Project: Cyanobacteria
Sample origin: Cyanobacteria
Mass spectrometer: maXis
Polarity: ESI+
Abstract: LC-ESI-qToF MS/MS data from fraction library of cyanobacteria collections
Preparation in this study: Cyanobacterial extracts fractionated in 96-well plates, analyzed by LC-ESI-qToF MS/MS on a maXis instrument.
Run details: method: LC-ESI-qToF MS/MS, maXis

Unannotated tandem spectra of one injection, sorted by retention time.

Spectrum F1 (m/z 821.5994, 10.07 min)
data = {129.9845: 7, 226.9512: 16, 242.9233: 9, 280.9017: 6, 315.1880: 6, 320.8667: 6, 476.9783: 6, 508.5806: 6, 536.5699: 8, 539.2675: 9, 618.7359: 6, 623.5920: 6, 670.4779: 8, 686.7137: 7, 704.6732: 8, 704.7946: 7, 755.9318: 7, 821.5981: 100}

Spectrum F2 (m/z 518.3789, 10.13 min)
data = {183.0230: 21, 200.9763: 18, 233.1283: 22, 249.0727: 18, 278.1658: 19, 285.0289: 18, 305.1315: 70, 306.1385: 32, 307.1374: 20, 361.1945: 87, 362.2066: 21, 417.2564: 30, 451.3708: 53, 452.3752: 23, 473.3174: 100, 474.3172: 50, 479.3228: 19, 508.3728: 18}

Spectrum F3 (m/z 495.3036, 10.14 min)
data = {90.9761: 2, 158.9645: 8, 226.9561: 15, 242.2814: 2, 243.2862: 2, 250.0785: 2, 266.7577: 2, 294.9372: 3, 362.9229: 4, 363.9212: 2, 445.7629: 2, 453.7739: 2, 454.0877: 2, 492.5569: 9, 493.2709: 3, 493.3239: 2, 493.7926: 2, 495.3016: 100}

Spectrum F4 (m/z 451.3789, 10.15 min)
data = {165.0547: 8, 168.0856: 10, 178.9882: 8, 183.0610: 7, 226.9558: 7, 284.8244: 8, 337.0985: 7, 350.8138: 7, 371.1744: 9, 412.1425: 8, 413.2656: 19, 414.2775: 5, 421.8433: 8, 451.3751: 100}

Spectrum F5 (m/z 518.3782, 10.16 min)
data = {139.0407: 21, 235.0806: 24, 243.9447: 48, 245.1087: 25, 270.3197: 51, 305.1395: 23, 306.1385: 40, 315.1136: 23, 344.6975: 31, 361.1944: 70, 381.0901: 26, 451.3760: 100, 452.3760: 92, 455.3099: 22, 473.3234: 41, 473.8145: 22, 475.3406: 29, 515.4432: 23}

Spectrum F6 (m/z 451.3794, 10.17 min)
data = {158.9672: 4, 192.0273: 3, 211.2448: 4, 226.9539: 5, 227.0337: 4, 242.9168: 4, 256.2564: 3, 286.8870: 5, 380.8880: 5, 413.2661: 14, 429.3279: 4, 444.1339: 4, 448.4350: 4, 449.2039: 5, 449.2808: 4, 449.4007: 3, 449.7565: 6, 451.3765: 100}

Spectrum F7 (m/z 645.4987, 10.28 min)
data = {226.9459: 26, 227.9581: 9, 235.1252: 15, 238.8990: 17, 281.1714: 14, 305.1736: 9, 430.9171: 10, 444.8932: 11, 499.8963: 10, 507.8214: 9, 515.2801: 10, 580.3348: 10, 582.4031: 9, 607.8622: 11, 613.4097: 10, 642.9351: 9, 643.5279: 9, 645.4907: 100}

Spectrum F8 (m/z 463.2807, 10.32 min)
data = {107.9654: 30, 134.0960: 24, 135.0056: 25, 158.9631: 28, 178.1608: 27, 212.2146: 39, 219.0931: 38, 226.9518: 100, 242.9848: 27, 385.2267: 23, 413.2092: 24, 422.8815: 27, 424.1758: 33, 441.7040: 26, 461.1714: 27, 461.2697: 27, 461.3381: 25, 463.2751: 25}

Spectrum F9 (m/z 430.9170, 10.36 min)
data = {144.1028: 8, 158.9666: 15, 225.0163: 7, 226.9512: 100, 227.9548: 16, 228.9641: 9, 243.9438: 7, 294.9411: 8, 311.2903: 7, 320.8688: 7, 362.9212: 9, 363.9351: 6, 373.2157: 11, 387.8045: 7, 388.8595: 8, 428.2385: 8, 429.2645: 8, 429.3154: 10}

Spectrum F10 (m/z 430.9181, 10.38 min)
data = {121.0156: 6, 133.1042: 6, 158.9637: 17, 211.1742: 5, 226.9516: 100, 227.9587: 5, 228.9547: 8, 252.8729: 6, 292.9989: 5, 297.8666: 5, 311.3148: 7, 355.2205: 5, 362.9243: 5, 371.1647: 5, 387.3374: 5, 428.7303: 5, 429.2802: 5, 429.3159: 15}

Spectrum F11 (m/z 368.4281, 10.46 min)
data = {146.1174: 8, 165.0140: 9, 184.9024: 14, 185.8942: 9, 186.8859: 8, 252.8785: 6, 301.2169: 8, 325.3315: 13, 366.1366: 15, 368.4234: 100}

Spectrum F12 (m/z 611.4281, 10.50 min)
data = {108.9497: 4, 117.0879: 5, 159.9652: 4, 173.1546: 8, 184.8856: 4, 185.1319: 4, 226.9521: 8, 237.1078: 4, 242.9290: 4, 276.9292: 4, 320.8640: 5, 388.8683: 4, 388.9075: 5, 425.2178: 4, 510.8531: 4, 544.9381: 4, 609.4175: 5, 611.4258: 100}

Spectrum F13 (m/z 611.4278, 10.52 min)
data = {188.0351: 4, 200.9503: 3, 226.9583: 7, 243.1769: 5, 283.2621: 3, 301.2122: 7, 337.1064: 5, 362.9338: 3, 381.8783: 4, 452.7897: 4, 497.8685: 3, 546.7368: 4, 579.5479: 4, 582.3925: 4, 582.6855: 3, 608.6171: 4, 609.4356: 5, 611.4230: 100}

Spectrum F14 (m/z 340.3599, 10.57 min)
data = {124.0828: 4, 177.1103: 4, 190.9061: 5, 207.2142: 7, 224.0325: 4, 249.2666: 4, 256.2592: 4, 287.2743: 4, 298.7546: 5, 299.1675: 4, 301.1778: 4, 314.9116: 5, 338.1090: 20, 338.3426: 8, 340.3583: 100}

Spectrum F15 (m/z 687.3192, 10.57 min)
data = {158.9648: 10, 226.9514: 10, 509.1908: 19, 511.2216: 11, 527.2032: 23, 528.2097: 17, 541.2057: 11, 542.2292: 19, 583.2192: 11, 583.2866: 11, 599.2557: 10, 611.2599: 9, 642.2803: 27, 643.2856: 14, 683.4355: 11, 684.4526: 10, 685.4344: 19, 687.3129: 100}

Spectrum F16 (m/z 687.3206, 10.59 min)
data = {158.9647: 4, 226.9506: 4, 509.1985: 8, 521.1782: 3, 527.2047: 11, 528.2090: 5, 541.2248: 6, 542.2244: 10, 543.2307: 10, 582.2485: 3, 588.2707: 5, 599.2712: 4, 619.2978: 3, 641.2654: 4, 642.2849: 11, 643.2889: 8, 644.2892: 5, 687.3152: 100}

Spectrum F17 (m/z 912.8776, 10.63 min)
data = {216.9224: 5, 226.9521: 5, 227.9546: 5, 264.9267: 5, 270.9796: 5, 290.8166: 5, 353.8161: 6, 372.9507: 5, 494.5650: 100, 495.5675: 35, 496.5694: 10, 547.2446: 6, 551.2610: 29, 552.2747: 28, 580.2712: 11, 631.2678: 5, 639.2812: 12, 830.5707: 6}

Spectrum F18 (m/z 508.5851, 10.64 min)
data = {158.9644: 4, 169.1910: 4, 199.1235: 4, 218.0697: 4, 226.9505: 7, 254.1379: 5, 256.2649: 8, 256.3025: 4, 270.3280: 5, 306.8951: 7, 347.1834: 5, 437.2593: 5, 439.1452: 5, 442.3028: 4, 465.2392: 4, 506.0596: 4, 506.5592: 4, 508.5803: 100}

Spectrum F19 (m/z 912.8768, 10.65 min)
data = {200.9586: 5, 226.9498: 19, 265.9574: 5, 441.2928: 6, 494.5623: 100, 495.5660: 18, 496.5623: 14, 523.5986: 5, 551.2616: 29, 552.2672: 14, 565.2528: 7, 639.2798: 8, 640.2733: 5, 830.5731: 9, 909.5419: 7, 909.6190: 6, 909.6552: 9, 910.5268: 6}

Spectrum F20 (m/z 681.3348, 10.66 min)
data = {311.9298: 8, 438.4959: 9, 502.2375: 9, 503.2405: 20, 504.2461: 23, 510.8555: 8, 549.2819: 21, 550.2888: 10, 575.2629: 14, 593.2707: 75, 594.2743: 28, 595.2731: 15, 607.2927: 15, 635.2937: 12, 636.2737: 10, 678.4485: 9, 678.6809: 10, 681.3250: 100}

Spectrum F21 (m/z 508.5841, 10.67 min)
data = {158.9657: 5, 226.9495: 6, 227.9752: 4, 235.1282: 4, 253.8491: 4, 275.1128: 4, 301.1699: 4, 371.1622: 5, 403.3035: 5, 426.1399: 4, 437.2217: 4, 438.9712: 4, 441.2985: 11, 442.3050: 5, 494.9450: 4, 503.8042: 4, 505.2661: 4, 508.5773: 100}

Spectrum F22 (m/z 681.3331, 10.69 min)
data = {158.9640: 8, 226.9520: 9, 263.1182: 18, 362.9306: 6, 430.9120: 7, 479.2441: 8, 498.9057: 6, 503.2443: 16, 504.2526: 7, 549.2812: 12, 575.2569: 6, 593.2751: 35, 594.2812: 7, 595.2928: 8, 635.3065: 6, 677.4306: 7, 678.4637: 7, 681.3282: 100}

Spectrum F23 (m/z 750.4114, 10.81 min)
data = {184.8907: 8, 215.1206: 7, 226.9539: 29, 287.1897: 9, 337.1086: 13, 362.9254: 12, 379.9265: 10, 441.2978: 9, 491.1412: 8, 695.3381: 8, 709.3748: 100, 709.5195: 7, 710.3830: 69, 711.3796: 45, 712.3768: 35, 713.3802: 14, 748.5278: 8, 750.4053: 17}

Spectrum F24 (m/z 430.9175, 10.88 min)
data = {129.9916: 5, 149.0260: 5, 158.9639: 21, 173.0688: 5, 196.0365: 5, 203.8341: 6, 226.9523: 100, 228.9484: 6, 311.3042: 7, 362.1891: 7, 362.9254: 8, 362.9736: 5, 365.1419: 5, 428.4307: 5, 428.7251: 9, 429.2435: 7, 429.3091: 12, 429.3890: 6}

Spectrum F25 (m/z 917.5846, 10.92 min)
data = {158.9653: 5, 226.9554: 8, 494.5692: 4, 495.5727: 5, 508.2828: 4, 551.2648: 84, 552.2700: 60, 553.2750: 15, 579.2590: 6, 580.2657: 6, 606.2504: 4, 607.2529: 12, 639.2764: 19, 640.2812: 12, 830.5665: 15, 831.5676: 8, 832.5820: 6, 917.5782: 100}

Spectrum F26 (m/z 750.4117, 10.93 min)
data = {155.9629: 2, 158.9653: 6, 226.9544: 5, 439.3436: 2, 495.5638: 3, 631.4921: 2, 676.8812: 2, 693.3474: 10, 694.3384: 3, 695.3553: 6, 709.3800: 100, 710.3834: 50, 711.3797: 56, 712.3839: 27, 713.3777: 10, 746.8466: 2, 747.8362: 3, 750.4108: 5}

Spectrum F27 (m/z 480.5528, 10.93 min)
data = {226.9493: 3, 228.2704: 3, 256.3006: 3, 259.0640: 4, 265.9677: 4, 277.1807: 4, 302.2147: 3, 361.8049: 4, 371.7182: 4, 371.9792: 4, 435.3896: 4, 441.2958: 6, 442.3021: 4, 447.0658: 7, 464.5108: 4, 478.4862: 3, 480.5517: 100}

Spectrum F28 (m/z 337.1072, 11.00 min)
data = {184.9778: 6, 190.9010: 6, 200.9480: 6, 217.9826: 6, 265.7639: 10, 270.2929: 7, 271.0886: 6, 300.9159: 7, 337.1042: 100}

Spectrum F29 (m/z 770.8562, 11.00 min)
data = {158.9622: 17, 226.9516: 100, 227.9561: 11, 235.1752: 13, 320.8629: 8, 337.1069: 16, 362.9284: 15, 366.2408: 9, 430.9168: 18, 431.9325: 11, 473.0695: 13, 494.5645: 12, 498.9019: 40, 566.8883: 22, 568.8732: 9, 634.8076: 8, 634.8729: 17, 766.6610: 10}

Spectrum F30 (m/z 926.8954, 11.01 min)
data = {158.9676: 7, 226.9538: 21, 227.2048: 7, 254.1169: 7, 310.9305: 7, 362.9240: 7, 430.9113: 18, 433.1965: 8, 447.9128: 12, 481.2820: 7, 494.5646: 100, 495.5711: 46, 496.5723: 10, 508.5951: 6, 566.8891: 12, 637.1376: 6, 798.7532: 8, 854.7687: 7}

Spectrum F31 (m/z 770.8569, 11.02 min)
data = {158.9646: 15, 186.0812: 10, 226.9537: 100, 277.1317: 9, 344.8122: 10, 362.9320: 37, 363.9354: 18, 404.1855: 10, 406.7664: 9, 417.0082: 31, 426.1629: 9, 430.9156: 35, 431.8805: 11, 474.0809: 11, 494.5587: 14, 498.9059: 41, 566.9100: 25, 636.8867: 10}

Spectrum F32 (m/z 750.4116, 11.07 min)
data = {693.3476: 5, 694.3505: 3, 709.3809: 100, 710.3848: 38, 711.3798: 47, 712.3811: 17, 713.3839: 3, 750.4048: 2}

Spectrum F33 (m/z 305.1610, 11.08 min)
data = {162.9059: 7, 235.1351: 7, 239.1776: 8, 240.1358: 6, 249.8955: 8, 292.0843: 8, 303.1116: 7, 303.1425: 5, 303.1767: 6, 305.1609: 100}

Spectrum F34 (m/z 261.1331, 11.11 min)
data = {91.9754: 5, 123.0789: 6, 166.1127: 6, 188.9787: 5, 245.1221: 5, 258.2726: 6, 259.2828: 9, 261.1316: 100}

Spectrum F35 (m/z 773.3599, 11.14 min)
data = {159.0015: 21, 227.0044: 100, 228.0216: 14, 282.8808: 13, 289.1633: 16, 361.0339: 21, 363.0101: 50, 417.1105: 18, 431.0131: 59, 441.3940: 13, 473.1833: 75, 499.0123: 22, 504.8476: 13, 567.0163: 25, 573.2687: 14, 635.0261: 24, 663.5980: 14, 771.6605: 34}

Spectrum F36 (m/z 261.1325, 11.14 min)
data = {259.1368: 100, 259.1816: 72}

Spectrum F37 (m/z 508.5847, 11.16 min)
data = {171.1669: 40, 184.9830: 31, 221.2440: 35, 227.0557: 100, 282.1309: 40, 366.4294: 35, 371.3846: 37, 372.3301: 41, 375.0843: 46, 379.0696: 34, 401.0447: 32, 430.4800: 43, 441.1517: 32, 453.9962: 37, 464.7221: 32, 469.5387: 32, 506.7902: 83}

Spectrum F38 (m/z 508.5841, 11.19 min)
data = {159.0032: 85, 203.1126: 69, 224.1488: 100, 227.0043: 80, 239.9773: 80, 281.1079: 81, 306.9654: 75, 321.3985: 76, 371.2423: 75, 373.2430: 75, 414.8821: 73, 437.3260: 100, 438.3464: 83, 439.5182: 88, 441.3889: 73, 457.9343: 69, 470.1842: 83, 506.6717: 100}

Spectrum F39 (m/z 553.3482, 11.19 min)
data = {122.1232: 7, 177.1345: 7, 227.0023: 10, 257.9034: 7, 309.1950: 7, 325.1346: 8, 341.3057: 7, 417.0743: 7, 441.3161: 23, 470.3353: 7, 490.6662: 7, 497.3928: 100, 498.3939: 44, 499.3961: 12, 532.6781: 7, 550.7605: 8, 551.4857: 36, 551.7537: 16}

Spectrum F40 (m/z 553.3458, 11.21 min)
data = {97.0651: 4, 183.1707: 3, 207.2109: 3, 267.2021: 4, 296.3235: 5, 300.0454: 4, 385.1542: 4, 415.3025: 3, 441.2176: 20, 441.2655: 4, 448.0626: 3, 497.2795: 100, 498.2787: 35, 499.2856: 10, 539.3110: 4, 550.6238: 11, 551.3584: 16, 551.6262: 6}

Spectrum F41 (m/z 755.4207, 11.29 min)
data = {655.3177: 3, 694.3462: 3, 695.3455: 8, 696.3481: 5, 709.3808: 3, 710.3846: 38, 711.3799: 100, 712.3802: 57, 713.3848: 16, 714.3846: 5}

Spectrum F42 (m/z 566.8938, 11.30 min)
data = {90.9775: 8, 126.1555: 8, 135.0010: 8, 158.9642: 64, 159.9727: 16, 225.0109: 8, 226.9510: 100, 282.2771: 8, 294.9385: 11, 324.3299: 9, 362.9272: 63, 364.9305: 12, 430.9167: 40, 453.3538: 9, 456.8438: 9, 522.5706: 21, 563.3353: 9, 564.6094: 14}

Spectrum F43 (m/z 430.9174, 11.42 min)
data = {95.9158: 9, 158.9629: 26, 163.1143: 8, 184.8855: 7, 185.8909: 7, 190.8979: 6, 226.9509: 100, 228.9537: 8, 238.1539: 7, 254.9770: 8, 267.9874: 8, 311.2831: 8, 416.2611: 7, 428.2145: 8, 428.3156: 8, 429.1624: 8, 429.2897: 9, 429.3205: 11}

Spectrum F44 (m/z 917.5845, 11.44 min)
data = {226.9507: 4, 430.9129: 3, 494.5599: 3, 547.2283: 3, 550.2568: 4, 551.2650: 100, 552.2698: 51, 553.2751: 21, 579.2571: 6, 606.2416: 3, 607.2561: 7, 608.2596: 3, 639.2810: 14, 640.2851: 6, 830.5709: 14, 831.5775: 9, 832.5759: 5, 917.5773: 96}

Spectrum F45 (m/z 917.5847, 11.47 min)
data = {226.9510: 4, 479.2475: 4, 493.2546: 3, 494.5623: 3, 551.2674: 71, 552.2717: 48, 553.2728: 15, 554.2858: 3, 579.2612: 10, 580.2696: 4, 606.2458: 3, 607.2567: 8, 608.2617: 3, 639.2851: 18, 640.2831: 4, 830.5690: 15, 831.5734: 11, 917.5817: 100}

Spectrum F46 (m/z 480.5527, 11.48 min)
data = {135.0059: 7, 184.8886: 7, 228.2302: 7, 257.0570: 6, 257.1400: 7, 262.0782: 8, 270.3192: 9, 300.3295: 6, 329.8628: 6, 339.2068: 8, 371.1591: 7, 441.2971: 7, 441.3747: 6, 442.2867: 9, 460.8861: 6, 462.5026: 6, 463.5133: 8, 480.5494: 100}

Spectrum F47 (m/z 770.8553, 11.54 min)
data = {158.9637: 35, 158.9928: 10, 226.9510: 100, 227.9540: 15, 237.0867: 11, 294.9415: 17, 362.9284: 40, 363.9328: 11, 385.2393: 10, 430.9118: 43, 431.9172: 10, 473.0712: 19, 498.9052: 58, 566.8900: 32, 634.7841: 11, 702.8587: 13, 766.7385: 11, 767.5134: 11}

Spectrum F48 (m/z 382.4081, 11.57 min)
data = {102.0495: 8, 158.1556: 15, 242.9354: 6, 243.9384: 7, 315.1523: 8, 316.9781: 9, 318.2407: 6, 322.2475: 6, 342.2188: 6, 380.2008: 6, 380.2474: 6, 382.4056: 100}

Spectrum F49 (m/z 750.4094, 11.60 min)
data = {158.9596: 8, 177.1075: 8, 226.9523: 25, 313.0318: 8, 388.8481: 12, 494.5638: 20, 495.5663: 9, 498.9614: 8, 504.8335: 8, 683.9203: 10, 693.3498: 10, 696.3666: 8, 709.3770: 100, 710.3834: 74, 711.3838: 73, 712.3898: 19, 746.8487: 23, 747.8501: 12}

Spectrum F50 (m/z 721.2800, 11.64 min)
data = {226.9519: 12, 357.8033: 9, 362.9286: 13, 430.9196: 13, 518.2388: 9, 543.1539: 10, 561.1668: 35, 562.1786: 19, 576.2043: 12, 639.2604: 9, 640.2727: 10, 641.2735: 14, 675.2321: 13, 676.2458: 16, 677.2313: 16, 678.2384: 15, 717.2906: 11, 721.2762: 100}

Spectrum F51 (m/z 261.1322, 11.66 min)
data = {93.9955: 6, 137.0547: 5, 156.9731: 6, 162.0960: 8, 188.9772: 7, 219.1318: 8, 258.2854: 8, 259.0234: 8, 259.0765: 5, 259.1037: 6, 259.1818: 7, 259.2619: 5, 259.2834: 7, 261.1302: 100}

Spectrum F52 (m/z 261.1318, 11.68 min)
data = {134.0541: 7, 188.9856: 6, 191.1175: 7, 199.1179: 7, 221.1134: 7, 259.0180: 6, 259.1024: 5, 259.1532: 8, 259.2974: 6, 261.1309: 100}

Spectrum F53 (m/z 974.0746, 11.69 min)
data = {158.9638: 9, 226.9513: 33, 294.9368: 9, 329.2469: 7, 362.9259: 24, 430.9068: 21, 494.5635: 100, 495.5675: 40, 496.5710: 18, 498.8806: 8, 566.8927: 9, 631.2577: 9, 634.8722: 8, 702.8667: 7, 770.8423: 13, 838.8267: 7, 839.0116: 8, 910.5442: 7}

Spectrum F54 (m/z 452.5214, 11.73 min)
data = {181.9451: 6, 203.9044: 6, 216.9265: 6, 226.9546: 8, 228.2831: 8, 259.0228: 6, 261.0286: 6, 271.8163: 6, 280.0313: 5, 299.0061: 7, 382.9414: 5, 385.1802: 8, 394.2163: 6, 398.0388: 5, 413.3026: 7, 448.4686: 6, 450.2025: 5, 452.5175: 100}

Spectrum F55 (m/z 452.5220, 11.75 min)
data = {150.1060: 4, 158.9659: 7, 162.9973: 3, 233.9950: 4, 242.2811: 4, 246.9937: 4, 256.2942: 5, 258.2830: 4, 281.2945: 4, 316.1948: 4, 382.3023: 4, 394.4449: 4, 407.0744: 5, 413.2646: 3, 450.2482: 4, 450.4044: 3, 450.7466: 3, 452.5182: 100}

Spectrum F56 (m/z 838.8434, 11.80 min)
data = {158.9653: 17, 226.8843: 9, 226.9531: 100, 227.9537: 10, 362.9261: 36, 363.9313: 11, 430.9149: 23, 498.9026: 18, 566.8931: 49, 567.8845: 20, 568.8890: 12, 634.8799: 9, 635.8734: 10, 702.8713: 30, 703.8626: 10, 704.8693: 10, 770.8381: 19, 771.8524: 14}

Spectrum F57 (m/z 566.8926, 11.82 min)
data = {158.9639: 43, 226.9526: 87, 268.2992: 8, 294.9404: 13, 295.9497: 7, 362.9275: 100, 363.9334: 13, 430.9161: 50, 431.9243: 15, 498.8972: 10, 503.8877: 7, 510.5663: 9, 522.5530: 13, 523.5709: 7, 532.3709: 7, 563.3931: 7, 564.6209: 9, 565.3768: 8}

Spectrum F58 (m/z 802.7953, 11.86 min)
data = {90.9778: 11, 136.1111: 11, 146.1172: 9, 158.9652: 22, 217.1167: 9, 226.9523: 100, 242.9201: 10, 267.8478: 13, 362.8476: 11, 362.9274: 18, 430.9204: 34, 498.9012: 19, 634.8666: 9, 663.8409: 9, 664.7489: 9, 770.9544: 9, 799.4734: 11, 800.4900: 9}

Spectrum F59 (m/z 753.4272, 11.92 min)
data = {94.0648: 8, 135.0614: 6, 158.9653: 6, 209.0494: 7, 226.9513: 18, 337.1098: 6, 362.9237: 20, 384.2010: 7, 607.4167: 7, 642.1817: 6, 683.4358: 8, 685.2819: 6, 685.4339: 100, 686.4424: 42, 687.4655: 8, 709.3897: 7, 711.3820: 18, 750.4778: 8}

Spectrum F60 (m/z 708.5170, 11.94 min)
data = {383.1399: 6, 439.2038: 25, 440.2094: 11, 495.2669: 100, 496.2699: 29, 497.2717: 7, 498.2796: 2, 551.3281: 46, 552.3329: 27, 553.3358: 6, 607.3906: 20, 608.3911: 8, 609.4055: 3, 663.4534: 72, 664.4549: 37, 665.4601: 7, 666.4607: 3, 708.5116: 68}

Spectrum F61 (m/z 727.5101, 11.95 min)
data = {685.4370: 100, 686.4396: 40, 687.4424: 10, 727.5065: 2}

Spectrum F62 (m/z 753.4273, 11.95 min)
data = {94.0632: 6, 158.9640: 6, 226.9525: 21, 338.3565: 5, 360.2547: 5, 362.9187: 7, 620.4037: 5, 620.9095: 6, 683.4302: 6, 685.4359: 100, 686.4379: 52, 687.4446: 21, 688.4370: 6, 709.3821: 8, 710.3898: 7, 711.3954: 11, 712.3904: 5, 753.4257: 11}

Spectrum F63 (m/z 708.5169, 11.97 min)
data = {363.1731: 2, 383.1396: 6, 439.2036: 25, 440.2089: 5, 495.2660: 100, 496.2690: 49, 497.2728: 5, 551.3279: 65, 552.3300: 22, 553.3363: 5, 607.3922: 20, 608.3932: 6, 609.3896: 3, 663.4543: 78, 664.4575: 34, 665.4578: 8, 666.4659: 3, 708.5115: 82}

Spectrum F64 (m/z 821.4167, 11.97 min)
data = {158.9624: 7, 159.0902: 8, 160.1085: 7, 163.1232: 7, 164.9265: 7, 226.9538: 31, 430.9139: 9, 456.8372: 7, 488.3300: 12, 527.8604: 7, 672.9466: 8, 683.4367: 7, 685.4352: 100, 686.4390: 36, 686.5777: 8, 687.4595: 12, 689.8879: 7, 741.0270: 8}

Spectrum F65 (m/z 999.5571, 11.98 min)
data = {158.9629: 15, 226.9490: 29, 231.2540: 7, 243.9411: 6, 333.2356: 6, 337.1037: 100, 338.1072: 15, 339.1019: 7, 341.1770: 7, 341.2379: 6, 362.9264: 10, 430.9097: 15, 660.8107: 6, 678.7984: 6, 685.4329: 20, 687.4364: 6, 954.7797: 7, 999.5578: 10}

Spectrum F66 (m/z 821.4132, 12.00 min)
data = {150.9579: 7, 156.1392: 6, 158.0961: 13, 158.1525: 7, 161.1064: 10, 226.9465: 11, 311.2417: 7, 413.2407: 8, 482.2194: 7, 486.4328: 7, 495.3177: 6, 538.2532: 8, 685.4325: 100, 686.4446: 39, 687.4424: 12, 728.3168: 7, 740.0239: 7, 758.7050: 7}

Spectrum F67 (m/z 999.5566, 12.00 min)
data = {158.9701: 7, 174.9369: 6, 226.9526: 17, 242.9284: 6, 319.1528: 6, 337.1057: 100, 338.1072: 13, 362.9308: 11, 417.2150: 5, 420.8858: 8, 498.9008: 8, 676.8543: 5, 685.4396: 11, 686.4332: 8, 841.7064: 6, 866.0031: 6, 997.7450: 6, 999.5425: 7}

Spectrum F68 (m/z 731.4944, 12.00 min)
data = {226.9506: 7, 320.8630: 2, 362.1906: 2, 362.9263: 2, 430.9163: 6, 439.2012: 2, 552.3347: 2, 592.8268: 2, 663.4586: 3, 685.4365: 8, 686.4386: 100, 687.4421: 56, 688.4415: 22, 689.4433: 5, 727.4964: 7, 728.0055: 11, 728.5081: 8, 729.0067: 3}

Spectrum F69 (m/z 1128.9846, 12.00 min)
data = {78.0021: 7, 158.9630: 7, 201.0916: 7, 226.9504: 21, 265.9564: 8, 362.9274: 13, 409.3377: 7, 430.9121: 21, 463.0786: 7, 466.5341: 100, 467.5361: 42, 469.3544: 9, 658.3732: 7, 686.4250: 9, 726.3577: 7, 964.7827: 7, 1065.9360: 7, 1128.9849: 11}

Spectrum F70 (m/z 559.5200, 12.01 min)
data = {145.1010: 8, 158.9618: 6, 184.8854: 5, 216.9285: 6, 222.9852: 7, 226.9560: 6, 352.9073: 6, 359.8844: 6, 424.9588: 7, 488.4812: 6, 490.9387: 6, 511.3475: 6, 513.5145: 7, 515.2704: 5, 524.3590: 6, 544.4962: 5, 557.3187: 5, 559.5193: 100}

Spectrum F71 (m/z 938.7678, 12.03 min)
data = {226.9518: 100, 227.9548: 13, 231.1662: 10, 277.1465: 12, 277.1791: 27, 283.2708: 10, 294.9393: 11, 362.9221: 19, 400.2848: 11, 430.9139: 31, 431.9248: 11, 498.8987: 16, 566.8817: 12, 634.8815: 17, 635.8746: 15, 685.4301: 10, 702.8528: 21, 770.8464: 10}

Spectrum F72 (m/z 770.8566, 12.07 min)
data = {108.0855: 16, 109.0778: 9, 158.9638: 32, 174.9398: 8, 176.9753: 8, 226.9522: 100, 294.9382: 12, 343.2204: 8, 362.9268: 22, 407.8781: 8, 430.9137: 54, 494.6013: 10, 498.9012: 40, 566.8871: 21, 634.8775: 20, 702.8674: 10, 767.7388: 12, 770.8561: 8}

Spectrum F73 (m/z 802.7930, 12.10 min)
data = {158.9644: 39, 208.0774: 13, 226.9530: 100, 282.9494: 10, 283.2843: 11, 294.9474: 17, 337.1820: 9, 351.1451: 9, 362.9295: 33, 430.9124: 21, 460.7313: 9, 498.8999: 26, 532.8978: 10, 565.9124: 9, 566.8895: 15, 667.8660: 10, 731.5068: 13, 770.8546: 9}

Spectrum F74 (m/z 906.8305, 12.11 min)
data = {158.9637: 19, 226.9519: 100, 228.9563: 8, 265.9675: 8, 297.2734: 8, 362.9252: 29, 430.9149: 30, 498.8997: 18, 565.2299: 8, 566.8934: 13, 576.2672: 8, 634.8772: 35, 636.9045: 9, 702.8721: 17, 770.8473: 16, 821.0658: 8, 903.5529: 14, 904.5245: 10}
